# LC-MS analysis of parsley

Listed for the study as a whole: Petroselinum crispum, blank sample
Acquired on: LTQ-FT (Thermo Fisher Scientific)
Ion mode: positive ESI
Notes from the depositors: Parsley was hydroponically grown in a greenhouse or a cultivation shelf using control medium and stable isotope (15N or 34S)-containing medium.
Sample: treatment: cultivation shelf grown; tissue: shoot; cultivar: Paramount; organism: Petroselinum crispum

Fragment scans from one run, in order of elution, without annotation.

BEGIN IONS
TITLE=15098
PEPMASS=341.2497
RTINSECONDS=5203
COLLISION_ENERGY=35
107.076 10
109.065 12
121.034 52
122.992 10
135.121 51
142.980 19
149.123 34
157.090 16
165.039 19
168.996 18
173.057 28
183.127 11
187.141 19
205.097 16
211.095 13
229.251 12
243.225 17
245.257 45
247.248 89
259.271 35
295.234 18
299.296 27
305.293 36
312.728 12
323.218 999
325.111 11
END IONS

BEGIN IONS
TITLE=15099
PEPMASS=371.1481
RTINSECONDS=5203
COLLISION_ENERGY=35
287.111 113
303.104 999
329.923 33
339.308 12
352.349 48
353.273 105
355.199 51
END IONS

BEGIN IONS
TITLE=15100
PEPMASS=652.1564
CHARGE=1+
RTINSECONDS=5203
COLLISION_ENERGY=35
271.086 999
272.113 154
313.091 11
403.083 26
433.160 54
434.212 13
475.179 29
476.091 11
501.087 18
519.193 655
520.217 164
565.205 59
566.224 18
633.383 46
634.496 20
END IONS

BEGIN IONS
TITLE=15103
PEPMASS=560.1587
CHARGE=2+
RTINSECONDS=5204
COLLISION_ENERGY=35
203.007 39
271.073 27
323.224 91
331.829 25
357.061 69
357.701 22
365.927 29
391.182 161
399.751 43
425.128 213
433.261 47
434.223 36
445.507 12
458.042 37
492.181 280
526.220 999
527.155 17
542.433 15
713.113 21
781.117 68
782.078 21
END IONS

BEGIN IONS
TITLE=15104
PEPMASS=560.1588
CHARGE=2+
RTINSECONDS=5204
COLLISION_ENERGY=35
203.094 46
271.133 37
323.144 103
331.642 33
357.021 80
357.669 12
365.661 34
390.953 140
391.635 17
399.623 35
400.420 14
425.068 219
433.318 26
433.943 22
445.321 12
458.144 50
492.070 263
526.113 999
529.355 12
541.432 36
542.445 19
713.079 34
781.062 91
END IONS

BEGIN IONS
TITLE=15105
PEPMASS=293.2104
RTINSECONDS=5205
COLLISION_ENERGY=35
122.999 14
145.135 11
151.065 11
159.006 11
169.013 37
171.128 115
191.128 13
219.182 22
239.280 11
249.139 10
257.136 50
265.313 14
275.194 999
284.294 21
END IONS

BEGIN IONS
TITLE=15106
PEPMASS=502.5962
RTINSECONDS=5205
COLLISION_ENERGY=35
271.127 104
301.169 244
332.946 127
334.092 150
356.271 90
363.311 124
367.232 396
373.373 172
401.185 102
404.487 94
421.394 114
428.359 99
429.477 107
435.196 134
443.267 159
449.471 93
457.242 153
459.817 174
461.188 148
466.092 271
467.385 201
468.304 265
470.293 97
474.301 93
479.008 162
484.246 999
485.303 491
486.531 132
END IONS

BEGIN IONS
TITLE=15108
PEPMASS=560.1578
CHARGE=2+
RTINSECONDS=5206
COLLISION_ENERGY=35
203.083 33
271.103 36
323.060 107
323.860 11
331.625 31
357.004 90
357.608 15
365.639 33
391.045 153
391.708 19
399.653 37
424.157 14
425.050 165
425.674 26
433.712 33
434.496 10
445.266 14
458.211 60
491.577 30
492.213 249
526.138 999
541.359 25
713.155 27
781.091 84
782.057 19
END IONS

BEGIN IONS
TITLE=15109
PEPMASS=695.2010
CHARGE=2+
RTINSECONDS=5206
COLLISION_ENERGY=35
264.445 35
273.328 35
315.287 34
367.293 40
381.214 32
416.091 38
424.638 45
425.356 97
443.346 80
467.279 42
469.505 39
521.833 32
524.198 54
579.280 44
596.588 96
597.690 33
607.305 99
608.998 35
627.186 100
632.538 67
649.497 68
651.206 36
663.376 999
664.306 37
671.961 54
676.424 227
677.457 128
678.635 74
END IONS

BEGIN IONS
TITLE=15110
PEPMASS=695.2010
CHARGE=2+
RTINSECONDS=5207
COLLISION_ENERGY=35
353.431 12
357.083 19
425.227 48
431.611 11
493.444 37
494.259 38
525.687 39
555.742 11
560.103 999
581.520 14
597.627 19
627.150 19
635.550 16
636.402 12
641.857 10
650.384 13
651.382 20
663.652 34
664.493 50
668.273 18
677.263 58
677.914 28
681.623 14
1068.075 10
END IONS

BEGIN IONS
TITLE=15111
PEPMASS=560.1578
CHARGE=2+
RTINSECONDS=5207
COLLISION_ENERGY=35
203.066 71
271.060 44
323.170 121
331.790 20
333.789 11
357.022 136
357.641 34
365.527 27
391.174 235
398.991 12
399.600 55
400.225 33
424.468 18
425.258 245
426.104 14
433.716 84
434.488 17
445.386 17
458.253 60
492.199 383
493.137 15
526.069 999
526.784 479
542.422 12
713.132 38
781.104 83
782.162 32
END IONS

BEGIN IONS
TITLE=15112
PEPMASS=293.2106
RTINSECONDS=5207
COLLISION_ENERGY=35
123.111 28
125.127 10
169.063 29
171.064 104
219.253 12
223.185 13
239.287 10
257.253 52
275.199 999
284.165 19
284.814 16
END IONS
